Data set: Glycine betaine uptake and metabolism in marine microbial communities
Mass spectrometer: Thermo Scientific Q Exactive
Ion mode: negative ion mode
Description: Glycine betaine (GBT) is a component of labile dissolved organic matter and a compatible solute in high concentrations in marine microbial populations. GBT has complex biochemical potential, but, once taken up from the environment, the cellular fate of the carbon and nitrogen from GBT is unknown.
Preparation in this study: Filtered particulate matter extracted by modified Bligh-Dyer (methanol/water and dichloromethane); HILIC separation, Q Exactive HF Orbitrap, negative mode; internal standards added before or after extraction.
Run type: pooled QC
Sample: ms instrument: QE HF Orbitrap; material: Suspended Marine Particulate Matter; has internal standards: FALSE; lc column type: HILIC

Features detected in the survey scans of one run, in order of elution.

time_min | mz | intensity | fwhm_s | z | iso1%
2.99 | 132.0557 | 8.0e5 | 7 | - | -
2.99 | 82.0398 | 5.7e5 | 9 | - | -
2.99 | 157.0511 | 2.5e5 | 6 | - | -
2.99 | 147.0666 | 2.2e5 | 7 | - | -
3.01 | 122.9664 | 1.3e5 | 17 | - | -
3.01 | 146.9650 | 1.1e5 | 12 | - | -
3.01 | 87.0188 | 1.0e5 | 9 | - | -
3.04 | 227.8537 | 2.3e5 | 19 | - | -
3.06 | 61.0359 | 3.6e5 | 17 | - | -
3.06 | 60.9796 | 2.2e5 | 18 | - | -
3.07 | 60.9786 | 3.0e5 | 8 | - | -
3.09 | 162.9593 | 2.0e5 | 37 | - | -
3.10 | 311.1690 | 1.6e5 | 72 | - | -
3.13 | 61.0172 | 7.0e5 | 16 | - | -
3.15 | 118.9258 | 9.5e4 | 8 | - | -
3.15 | 222.9697 | 9.3e4 | 7 | - | -
3.16 | 105.0446 | 5.5e5 | 4 | - | -
3.16 | 82.0286 | 5.0e5 | 4 | - | -
3.16 | 134.0349 | 4.7e5 | 12 | - | -
3.16 | 123.0553 | 4.3e5 | 10 | - | -
3.16 | 121.0508 | 4.1e5 | 4 | - | -
3.16 | 157.0512 | 3.8e5 | 7 | - | -
3.16 | 171.0668 | 3.7e5 | 9 | - | -
3.16 | 110.0348 | 3.5e5 | 14 | - | -
3.16 | 148.0506 | 3.4e5 | 12 | - | -
3.16 | 118.0400 | 3.3e5 | 21 | - | -
3.16 | 124.0506 | 3.2e5 | 12 | - | -
3.16 | 159.0664 | 3.1e5 | 9 | - | -
3.16 | 175.0618 | 2.1e5 | 8 | - | -
3.16 | 162.0665 | 1.9e5 | 8 | - | -
3.16 | 146.0715 | 1.9e5 | 6 | - | -
3.16 | 108.0556 | 1.8e5 | 8 | - | -
3.16 | 122.9664 | 1.4e5 | 17 | - | -
3.20 | 167.0569 | 1.3e5 | 9 | - | -
3.21 | 92.0242 | 6.9e5 | 7 | - | -
3.21 | 145.0509 | 5.2e5 | 9 | - | -
3.21 | 122.0348 | 2.9e5 | 7 | - | -
3.21 | 61.0269 | 2.4e5 | 16 | - | -
3.21 | 95.0239 | 2.4e5 | 10 | - | -
3.21 | 189.0772 | 1.3e5 | 7 | - | -
3.23 | 136.0506 | 4.0e5 | 13 | - | -
3.23 | 60.9566 | 3.9e5 | 42 | - | -
3.23 | 150.0663 | 2.7e5 | 11 | - | -
3.23 | 144.0557 | 1.5e5 | 7 | - | -
3.23 | 123.9010 | 1.4e5 | 9 | - | -
3.24 | 137.9395 | 1.4e5 | 42 | - | -
3.24 | 336.3276 | 1.0e5 | 21 | - | -
3.26 | 129.0547 | 1.7e5 | 7 | - | -
3.27 | 82.0398 | 7.8e5 | 4 | - | -
3.27 | 61.0036 | 3.5e5 | 23 | - | -
3.27 | 81.0446 | 2.8e5 | 11 | - | -
3.27 | 87.0188 | 1.1e5 | 7 | - | -
3.32 | 96.9762 | 1.2e5 | 18 | - | -
3.32 | 239.1129 | 8.9e4 | 7 | - | -
3.34 | 72.0079 | 1.6e5 | 27 | - | -
3.35 | 60.9795 | 3.1e5 | 6 | - | -
3.37 | 110.9746 | 5.3e5 | 23 | - | -
3.37 | 125.0346 | 3.0e5 | 29 | - | -
3.37 | 60.9732 | 1.7e5 | 12 | - | -
3.38 | 84.9500 | 4.0e5 | 21 | - | -
3.40 | 61.0269 | 3.4e5 | 17 | - | -
3.40 | 134.8937 | 1.1e5 | 20 | - | -
3.45 | 186.0064 | 2.1e5 | 30 | - | -
3.45 | 92.0494 | 1.8e5 | 48 | - | -
3.45 | 336.3277 | 1.5e5 | 32 | - | -
3.45 | 115.0025 | 1.3e5 | 17 | - | -
3.46 | 128.0343 | 8.6e4 | 7 | - | -
3.46 | 94.0286 | 7.7e4 | 6 | - | -
3.51 | 227.2014 | 1.5e5 | 47 | - | -
3.52 | 82.0398 | 9.0e5 | 4 | - | -
3.52 | 132.0557 | 8.4e5 | 4 | - | -
3.52 | 145.0509 | 7.9e5 | 7 | - | -
3.52 | 92.0242 | 7.5e5 | 5 | - | -
3.52 | 65.0133 | 7.1e5 | 5 | - | -
3.52 | 136.0506 | 5.9e5 | 7 | - | -
3.52 | 120.0556 | 5.8e5 | 6 | - | -
3.52 | 105.0447 | 4.8e5 | 7 | - | -
3.52 | 81.0446 | 4.8e5 | 6 | - | -
3.52 | 121.0508 | 4.4e5 | 9 | - | -
3.52 | 150.0664 | 4.2e5 | 9 | - | -
3.52 | 111.0552 | 4.1e5 | 6 | - | -
3.52 | 110.0348 | 3.2e5 | 9 | - | -
3.52 | 173.0824 | 2.8e5 | 7 | - | -
3.52 | 189.0770 | 2.3e5 | 6 | - | -
3.52 | 80.0105 | 1.7e5 | 49 | - | -
3.52 | 121.0397 | 1.4e5 | 7 | - | -
3.52 | 213.0118 | 1.3e5 | 21 | - | -
3.55 | 60.8695 | 5.0e5 | 7 | - | -
3.55 | 194.9053 | 4.1e5 | 69 | - | -
3.55 | 61.0045 | 2.6e5 | 24 | - | -
3.55 | 137.0347 | 2.4e5 | 24 | - | -
3.55 | 154.0865 | 1.7e5 | 7 | - | -
3.55 | 221.0817 | 1.4e5 | 8 | - | -
3.55 | 239.1128 | 1.0e5 | 8 | - | -
3.57 | 99.9246 | 1.9e5 | 18 | - | -
3.57 | 93.0446 | 1.4e5 | 6 | - | -
3.57 | 87.0188 | 8.6e4 | 9 | - | -
3.59 | 61.0165 | 7.5e5 | 8 | - | -
3.60 | 61.0271 | 3.0e5 | 17 | - | -
3.63 | 118.9257 | 9.7e4 | 7 | - | -
3.65 | 117.0182 | 1.6e5 | 10 | - | -
3.65 | 239.1399 | 1.3e5 | 52 | - | -
3.66 | 60.9735 | 2.1e5 | 29 | - | -
3.66 | 87.0076 | 1.3e5 | 36 | - | -
3.68 | 163.0617 | 6.5e5 | 3 | - | -
3.68 | 121.0508 | 5.6e5 | 4 | - | -
3.68 | 120.0557 | 5.0e5 | 7 | - | -
3.68 | 123.0553 | 4.1e5 | 6 | - | -
3.68 | 159.0668 | 3.7e5 | 5 | - | -
3.68 | 134.0350 | 3.6e5 | 5 | - | -
3.68 | 171.0666 | 3.6e5 | 4 | - | -
3.68 | 157.0511 | 3.2e5 | 5 | - | -
3.68 | 560.8756 | 2.3e5 | 32 | - | -
3.68 | 135.0666 | 2.3e5 | 3 | - | -
3.69 | 82.0398 | 8.1e5 | 4 | - | -
3.69 | 92.0242 | 7.0e5 | 3 | - | -
3.69 | 136.0506 | 5.5e5 | 4 | - | -
3.69 | 105.0446 | 4.6e5 | 4 | - | -
3.69 | 115.0753 | 4.5e5 | 70 | - | -
3.69 | 81.0446 | 3.4e5 | 5 | - | -
3.71 | 281.2488 | 1.3e5 | 11 | - | -
3.73 | 114.9351 | 8.5e5 | 74 | - | -
3.73 | 95.9790 | 2.3e5 | 212 | - | -
3.74 | 61.0268 | 3.3e5 | 24 | - | -
3.74 | 357.0616 | 1.4e5 | 10 | - | -
3.74 | 87.0188 | 1.3e5 | 5 | - | -
3.74 | 129.0554 | 1.1e5 | 8 | - | -
3.76 | 61.0050 | 2.3e5 | 9 | - | -
3.76 | 102.0549 | 1.5e5 | 22 | - | -
3.79 | 227.8469 | 2.1e5 | 36 | - | -
3.79 | 168.9986 | 1.7e5 | 10 | - | -
3.79 | 122.9665 | 1.3e5 | 18 | - | -
3.80 | 171.1019 | 1.3e5 | 22 | - | -
3.82 | 128.0091 | 1.1e5 | 11 | - | -
3.83 | 186.1130 | 1.2e5 | 10 | - | -
3.85 | 92.0242 | 8.8e5 | 9 | - | -
3.85 | 163.0617 | 7.0e5 | 7 | - | -
3.85 | 120.0555 | 6.8e5 | 6 | - | -
3.85 | 121.0508 | 6.3e5 | 4 | - | -
3.85 | 136.0506 | 6.0e5 | 7 | - | -
3.85 | 148.0507 | 5.3e5 | 11 | - | -
3.85 | 133.0509 | 4.8e5 | 8 | - | -
3.85 | 111.0552 | 4.6e5 | 8 | - | -
3.85 | 150.0664 | 4.5e5 | 7 | - | -
3.85 | 124.0505 | 4.4e5 | 9 | - | -
3.85 | 157.0510 | 3.7e5 | 10 | - | -
3.85 | 95.0239 | 3.5e5 | 7 | - | -
3.85 | 122.0348 | 3.5e5 | 10 | - | -
3.85 | 138.0662 | 3.5e5 | 8 | - | -
3.85 | 186.0779 | 3.5e5 | 12 | - | -
3.85 | 131.0352 | 2.9e5 | 10 | - | -
3.85 | 134.0715 | 2.1e5 | 7 | - | -
3.85 | 172.0622 | 1.8e5 | 10 | - | -
3.85 | 61.0098 | 1.8e5 | 8 | - | -
3.85 | 135.0667 | 1.8e5 | 13 | - | -
3.85 | 161.0825 | 1.4e5 | 13 | - | -
3.87 | 143.1068 | 4.1e5 | 237 | - | -
3.90 | 65.0133 | 7.3e5 | 7 | - | -
3.90 | 107.0240 | 2.2e5 | 7 | - | -
3.90 | 213.0117 | 1.6e5 | 7 | - | -
3.90 | 72.0079 | 1.5e5 | 7 | - | -
3.90 | 93.0082 | 1.3e5 | 7 | - | -
3.91 | 82.0286 | 6.2e5 | 8 | - | -
3.91 | 68.0130 | 5.9e5 | 9 | - | -
3.91 | 86.0236 | 5.3e5 | 6 | - | -
3.91 | 61.0032 | 3.2e5 | 34 | - | -
3.91 | 61.0047 | 3.1e5 | 9 | - | -
3.91 | 99.0188 | 2.8e5 | 9 | - | -
3.91 | 114.0185 | 2.6e5 | 7 | - | -
3.91 | 137.9395 | 1.6e5 | 54 | - | -
3.93 | 103.0389 | 1.5e5 | 24 | - | -
3.93 | 100.0393 | 1.4e5 | 30 | - | -
3.94 | 134.8937 | 1.2e5 | 8 | - | -
3.97 | 281.2485 | 1.2e5 | 13 | - | -
3.99 | 231.9434 | 1.8e5 | 14 | - | -
3.99 | 87.0188 | 1.5e5 | 9 | - | -
3.99 | 115.9197 | 1.1e5 | 9 | - | -
4.02 | 114.9351 | 8.3e5 | 6 | - | -
4.02 | 62.9842 | 2.9e5 | 15 | - | -
4.02 | 336.3272 | 1.2e5 | 9 | - | -
4.04 | 186.9051 | 2.3e5 | 7 | - | -
4.04 | 213.0727 | 1.6e5 | 7 | - | -
4.04 | 401.8990 | 1.2e5 | 11 | - | -
4.04 | 316.9212 | 1.2e5 | 6 | - | -
4.05 | 161.9128 | 4.5e5 | 15 | - | -
4.05 | 248.8937 | 4.5e5 | 13 | - | -
4.05 | 115.0389 | 3.6e5 | 41 | - | -
4.05 | 250.8919 | 2.3e5 | 11 | - | -
4.05 | 92.0494 | 1.8e5 | 45 | - | -
4.05 | 188.9035 | 1.2e5 | 8 | - | -
4.07 | 138.0662 | 1.2e5 | 7 | - | -
4.07 | 325.1846 | 1.1e5 | 13 | - | -
4.08 | 194.0755 | 1.1e5 | 18 | - | -
4.10 | 60.8695 | 6.3e5 | 31 | - | -
4.10 | 163.0617 | 4.3e5 | 13 | - | -
4.10 | 63.9913 | 3.8e5 | 18 | - | -
4.10 | 111.0553 | 3.3e5 | 5 | - | -
4.10 | 95.0239 | 3.1e5 | 14 | - | -
4.10 | 138.0187 | 1.4e5 | 26 | - | -
4.10 | 157.0115 | 1.2e5 | 16 | - | -
